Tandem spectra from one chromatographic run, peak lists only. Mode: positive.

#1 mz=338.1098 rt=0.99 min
strong (>30%): 188.0710 205.0935 338.1060
medium (5-30%): 133.0886 146.0625 155.0585 157.0827 175.0688 201.1016 206.1011 207.0095 207.0953 208.0717 211.1029 213.0863 291.1323 294.0092 294.9688 297.0134 315.0133 316.0092

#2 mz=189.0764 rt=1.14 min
strong (>30%): 118.0655 144.0801 146.0595
medium (5-30%): 91.0534 92.0594 100.9555 115.0554 116.0578 117.0575 118.1367 126.9453 128.0490 128.9513 140.0488 142.0648 143.0713 144.9951 145.0817 147.0643 149.1347 153.9512 160.0694 168.0007 169.1158 170.0583
weak (<5%): 141.0610 167.9783

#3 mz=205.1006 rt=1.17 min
strong (>30%): 188.0706
medium (5-30%): 115.0545 117.0573 118.0648 144.0792 146.0599 159.0911 189.0741
weak (<5%): 130.0636 143.0713 147.0646 170.0583 190.0762

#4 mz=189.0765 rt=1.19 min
strong (>30%): 146.0607
medium (5-30%): 90.0428 91.0541 115.0544 116.0603 118.0636 142.0658 143.0738 144.0814 145.9317 147.0627 167.9746 170.0607 189.0734
weak (<5%): 89.0382 117.0612 127.0551 145.0836 156.1172 171.0657 181.9496

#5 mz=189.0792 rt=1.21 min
strong (>30%): 146.0595
medium (5-30%): 115.0544 117.0583 118.0644 141.0600 142.0651 143.0705 144.0792 147.0598 170.0587
weak (<5%): 91.0537 116.0608 145.0824 145.1794 160.0755 167.9733

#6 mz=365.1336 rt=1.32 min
strong (>30%): 365.1341
medium (5-30%): 120.0808 125.0959 205.0954
weak (<5%): 115.0561 144.0794 146.0552 164.0735 203.9740 206.0492 240.0372 243.0988 244.1328 292.1335

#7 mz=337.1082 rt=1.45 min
strong (>30%): 337.1043
medium (5-30%): 105.0311 110.0595 127.0507 149.0546 164.9150 181.0778 183.1015 184.1003 260.0950 275.9775 281.0940 284.1355 297.0201 299.3065 321.1117 335.1299

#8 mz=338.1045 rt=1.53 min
strong (>30%): 142.0771 154.1337 181.0829 183.0950 201.1048 289.0222 321.1114

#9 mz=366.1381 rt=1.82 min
strong (>30%): 366.1407
medium (5-30%): 173.1315 219.2068 243.1011

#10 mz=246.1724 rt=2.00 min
strong (>30%): 187.0975 246.1698
medium (5-30%): 100.1104 114.0561 130.0850 132.0242 132.1070 135.0268 139.0367 143.9891 144.1014 147.0782 147.1144 169.0281 188.1032 192.0215 201.1236 207.0981
weak (<5%): 123.1173 125.1019 142.0513 151.0371 185.0686 199.1672 201.0234 204.9237 219.0656 226.1639 227.1008

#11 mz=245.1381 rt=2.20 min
strong (>30%): 245.1354
medium (5-30%): 123.0797 132.1022 153.0918 169.0885 171.1073 193.1443 197.1283 199.1810 200.0490
weak (<5%): 95.0496 99.0430 114.0560 123.1128 129.0868 138.8374 149.1007 160.9838 161.0191 162.0045 163.0818 169.1268 187.0932 195.0985 198.1287 199.1249 200.0097 207.1381 210.0900 226.0112 243.1345

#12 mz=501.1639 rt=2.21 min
strong (>30%): 501.1578
medium (5-30%): 97.0272 106.9818 120.0795 126.0598 171.0995 185.0780 197.0989 215.0583 242.0683 316.1503 333.1431 348.1429 373.1107 422.1484 446.9129 456.8914 491.7507 498.2752
weak (<5%): 409.1336 413.1892 461.2193

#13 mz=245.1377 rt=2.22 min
strong (>30%): 245.1356
medium (5-30%): 129.0638 132.1031 153.0878 197.1291 243.1322
weak (<5%): 95.0493 95.0854 123.0776 127.0760 133.0588 135.0800 137.0582 141.1499 149.1057 155.0733 169.0850 169.1160 180.0160 187.0918 187.1298 192.1069 198.1290 200.1384 204.9449 211.0827 219.0155 219.0715 224.1234 225.0620 225.1226 225.1485 229.1427 236.0742 243.1593

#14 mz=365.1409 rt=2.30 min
strong (>30%): 123.0445 157.9959 175.0858 217.0835 233.0776 243.0963 259.1064 265.1435 270.0088 281.0972 316.1608 322.0778 363.1612

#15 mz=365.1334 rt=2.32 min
strong (>30%): 365.1351
medium (5-30%): 120.0795 122.0694 163.0793 201.1444 202.0478 258.1108 261.1349 343.0425 363.1642
weak (<5%): 147.1167 164.1117 187.0753 220.0759 255.1075 291.0947 308.1138 313.1597 332.1677 333.1432

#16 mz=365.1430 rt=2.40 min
strong (>30%): 110.0325 115.0605 130.0624 132.0768 136.0847 166.0994 184.0773 194.0463 205.0461 236.1262 243.0997 251.0876 265.1536 345.1930 351.1380 363.2499
medium (5-30%): 362.2425

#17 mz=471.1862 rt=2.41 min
strong (>30%): 471.1830
medium (5-30%): 129.1049 243.0880 283.1476 291.1321 423.1542 444.1602 469.1674
weak (<5%): 133.0931 148.0466 169.0616 199.1307 208.0691 210.0267 213.0456 233.0746 233.1021 234.0836 242.0066 243.0655 252.1534 262.1480 283.1253 285.1520 299.0762 303.0943 318.0836 334.1310 362.1327 381.9960 383.2794 414.8764 434.1692 439.0047 442.1972 454.9897

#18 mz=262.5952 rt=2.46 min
strong (>30%): 98.9712 142.0773 205.0874 209.1566 211.1194 227.0725 251.0827 260.0844 260.1540
medium (5-30%): 93.0675 97.9912 117.0695 121.0611 121.1005 131.0837 132.0835 133.0647 143.0839 147.0780 148.0878 155.1070 156.1000 159.0047 161.0943 163.1047 164.0761 169.0668 171.0840 172.1049 187.0781 201.1304 203.0722 240.1483 245.1431 247.1359 252.0903

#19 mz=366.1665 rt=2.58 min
strong (>30%): 116.0735 146.0576 149.0523 211.0450 234.1274 246.0690 249.0345 251.1253 257.0738 279.0578 281.0874 284.7291 308.1837 313.2055 332.6934 346.1433 364.0989 364.1949

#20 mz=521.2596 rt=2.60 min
strong (>30%): 521.2553
medium (5-30%): 120.0787 143.0767 151.0370 193.0891 199.1811 207.1096 208.1035 217.0075 219.1083 235.0945 265.1404 281.1273 309.1323 321.1010 322.9384 333.1758 337.0999 359.1498 365.1426 367.8528 373.1454 414.1476 439.2087 441.2333 501.2865 505.2003 509.9304
weak (<5%): 436.1928

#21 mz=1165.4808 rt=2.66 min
strong (>30%): 249.1133 267.1226
medium (5-30%): 167.0670 179.0541 181.0550 219.1056 231.1016 233.1137 237.1094 250.1163 268.1237 269.1202 283.0607 357.1349 382.1124 411.1682 417.1527 421.1869 422.1892 429.1726 462.1078 471.1266 501.0929 522.6376 602.2061 605.2062 621.1921 745.2820 769.2669 810.7951 905.7582 908.3989
weak (<5%): 188.0718 189.0640 212.0918 587.6722

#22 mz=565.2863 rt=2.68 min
strong (>30%): 565.2821
medium (5-30%): 120.0679 181.0561 219.0979 267.1543 365.1406 545.3045 559.6086 563.1424
weak (<5%): 109.0274 126.0644 151.0444 191.1010 249.1106 251.1276 255.1108 273.0985 283.1581 296.1642 307.1363 337.1063 343.0990 350.2162 385.0174 389.0500 391.6819 443.1259 457.2657 480.4812 485.3177 514.2768 546.2850 547.1834 547.3308 562.2644

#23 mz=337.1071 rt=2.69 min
strong (>30%): 337.1038
medium (5-30%): 105.0332 108.0436 136.0758 139.0520 151.1104 204.9464 209.1517 274.1904 279.0944 294.2001 317.2190 319.0666 322.0888 335.1296

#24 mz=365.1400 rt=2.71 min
strong (>30%): 365.1367
medium (5-30%): 142.0773 149.0935 151.0859 153.0522 170.0635 175.0754 191.0639 197.1353 233.0960 251.0963 254.1241 275.1426 309.1443 315.1014 349.1640 363.1765
weak (<5%): 345.1297

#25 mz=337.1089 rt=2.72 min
strong (>30%): 122.0343 143.1232 144.1251 154.0623 155.1033 156.1372 187.0753 205.0943 208.1321 244.0987 253.1962 264.0570 293.0382 319.2795 327.0063 335.1212

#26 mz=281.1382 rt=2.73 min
strong (>30%): 281.1371
medium (5-30%): 101.0614 111.0839 122.0299 145.0765 152.0723 153.0964 155.0683 155.1054 159.0774 165.0888 166.0955 177.0882 181.0416 195.0444 210.9814 213.9227 223.0975 223.1287 225.1065 229.1124 233.2295 243.1398 245.1311 252.1312 264.1765 274.0224 279.1134

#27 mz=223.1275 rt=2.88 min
strong (>30%): 163.1327
medium (5-30%): 89.0607 107.0692 122.1067 127.0102 155.0558 164.1421 165.1396 177.0876 178.0923 179.0655 180.0744 180.0957 185.1115 196.0897 207.1321 207.1522 213.1266 214.1189 215.1340 223.1260

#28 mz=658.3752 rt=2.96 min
strong (>30%): 99.0410 105.0311 113.1131 137.0570 159.0849 163.0767 198.1079 202.1297 217.0543 217.1363 219.1301 227.0946 272.0972 299.0829 327.1802 334.0837 343.6983 352.2990 361.0777 365.1455 378.1934 401.1024 429.0720 468.0677 527.8231 546.0382 589.3654 619.0717 623.3431 658.3724
medium (5-30%): 161.1343

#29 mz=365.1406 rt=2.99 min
strong (>30%): 124.0809 163.1122 164.0760 166.0786 168.0806 169.0899 174.1137 185.1156 203.0663 206.0920 213.1092 221.1182 235.0636 236.1419 239.1232 279.1174 280.1646 350.2047 363.1811
medium (5-30%): 363.2102

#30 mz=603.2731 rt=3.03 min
strong (>30%): 209.0472 227.0593 245.0694 415.1640
medium (5-30%): 189.0450 263.0797 416.1628 417.1653 433.1788
weak (<5%): 125.0551 133.0632 136.0706 159.0799 171.0301 183.0293 197.0861 228.0634 264.0811 265.1080 265.1501 281.0906 342.1592 344.1812 417.2689 437.1194 497.5610 587.3350 594.3132

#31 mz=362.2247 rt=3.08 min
strong (>30%): 133.0861 155.1000 163.0738 164.0767 177.1131 185.1197 199.1222 221.1390 243.1564 265.1610 327.2191 343.1619 362.2211
medium (5-30%): 107.0456 112.9947 131.0731 132.9256 138.0630 149.0983 159.1024 168.1038 186.0921 207.0979 239.1509 241.0393 244.1532 271.1730 287.1764 291.1964 295.0974 300.0359 332.7186 345.1593 345.2204 355.7253 360.1714

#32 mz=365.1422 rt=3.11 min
strong (>30%): 105.0352 113.0582 123.0462 167.0675 176.1134 179.0037 183.0294 198.1191 208.1380 217.0720 243.0974 248.1411 249.1129 265.1470 289.0665 309.1666 309.1966 332.1823 345.1670 346.1946 363.1730

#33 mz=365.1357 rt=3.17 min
strong (>30%): 365.1364
medium (5-30%): 122.0388 137.0586 138.0618 151.0788 168.0757 183.1479 185.0741 191.1069 217.0810 222.0034 251.1777 261.8907 295.1116 313.1082 363.1794 363.2500
weak (<5%): 93.0676 121.0831 147.0440 164.0839 165.0545 168.9636 201.0714 243.1092 247.9879 252.1947 267.1517 312.7134 313.1848 320.1260 327.1359 327.7046 340.1767 341.0023 347.2574

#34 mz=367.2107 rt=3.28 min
strong (>30%): 251.1261 365.1353 367.2086
medium (5-30%): 167.0693 209.1144 252.1252 267.0971 291.1899 293.1349 309.1630 365.1940
weak (<5%): 119.0830 126.0956 156.0628 183.0348 185.1254 194.0684 204.0708 205.0849 207.1024 209.1584 211.9820 237.1385 243.0803 243.1037 265.1367 271.1146 278.0923 284.7125 292.1564 309.0640 341.1490 348.1878 349.2030 350.1791 350.2275

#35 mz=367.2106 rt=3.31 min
strong (>30%): 365.1357 367.2098
medium (5-30%): 122.0629 123.0445 147.0710 162.9803 184.1042 209.1316 243.1014 251.1239 252.1270 265.1567 271.1775 289.1781 290.1492 308.1733 315.1508 321.0548 331.1974 336.2021 348.1877 353.2215 365.1935 365.2278
weak (<5%): 124.0434 165.0504 233.1190 291.1541 293.1365 309.1234 309.1675 314.1951 343.1421 349.1699 364.8695

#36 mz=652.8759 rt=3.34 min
strong (>30%): 337.1037 338.1024 641.8834 644.3702 650.4002 652.8712
medium (5-30%): 129.1005 131.0711 132.0882 182.1215 184.0700 205.0490 299.0352 309.1690 310.1727 337.1410 393.2141 407.1781 437.2366 455.1839 481.2629 515.1613 525.3127 553.2169 577.7913 598.7767 614.2982 614.5594 633.3713 642.3956 644.3249 644.8611 645.3711 650.8989

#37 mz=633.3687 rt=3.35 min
strong (>30%): 630.8539 633.3716
medium (5-30%): 131.0802 133.0834 181.1087 199.1056 234.1325 235.1009 253.1681 280.1403 303.0885 305.1584 331.1527 344.7057 363.1401 365.1347 366.1371 366.2078 373.2111 395.4054 409.1824 415.2454 435.2685 437.2281 438.1266 445.1920 460.2811 462.2453 472.3148 495.1875 564.6265 622.3537 623.3622 624.8489 629.8386 631.3623

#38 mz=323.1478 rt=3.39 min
strong (>30%): 323.1468
medium (5-30%): 134.1066 141.0484 147.1120 160.9814 170.0921 181.0471 197.0489 209.1087 221.0859 223.1303 263.1308 265.1082 268.0557 285.2746 304.0895 305.1699 307.1844 321.1662 321.2438
weak (<5%): 105.0679 123.0071 133.1012 149.0984 212.9818 213.0079 225.0829 270.0712 281.0609 289.1821 303.0715 316.8899

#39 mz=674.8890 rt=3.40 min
strong (>30%): 133.0859 672.3954 674.8853
medium (5-30%): 119.0852 123.1615 125.0330 128.0589 133.1023 163.0681 167.0873 178.1191 186.1412 230.1339 236.1537 273.0493 317.1377 321.1832 335.1886 337.1042 341.2061 351.1732 365.1344 378.1628 411.9176 515.3055 551.2684 557.9404 569.1354 577.1174 655.3745 663.8828 664.3954 667.4056 672.9132 673.2604 673.3870

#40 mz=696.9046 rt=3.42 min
strong (>30%): 694.9294 696.8999
medium (5-30%): 95.0556 107.0493 133.0878 181.1275 239.1451 243.1215 249.1068 252.1378 253.1301 263.1825 284.1660 347.7058 349.1890 365.2282 419.1682 423.2486 425.7473 467.7758 469.1227 477.6530 508.2906 525.2972 526.8010 569.3241 587.7213 623.8751 662.6989 685.9096 686.4174 687.4102 688.3741 688.8809 694.4280 695.3424

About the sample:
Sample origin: Homo sapiens
MS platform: maXis
Preparation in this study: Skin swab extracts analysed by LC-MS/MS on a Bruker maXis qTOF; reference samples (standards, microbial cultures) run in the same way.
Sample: material: skin swab
Project: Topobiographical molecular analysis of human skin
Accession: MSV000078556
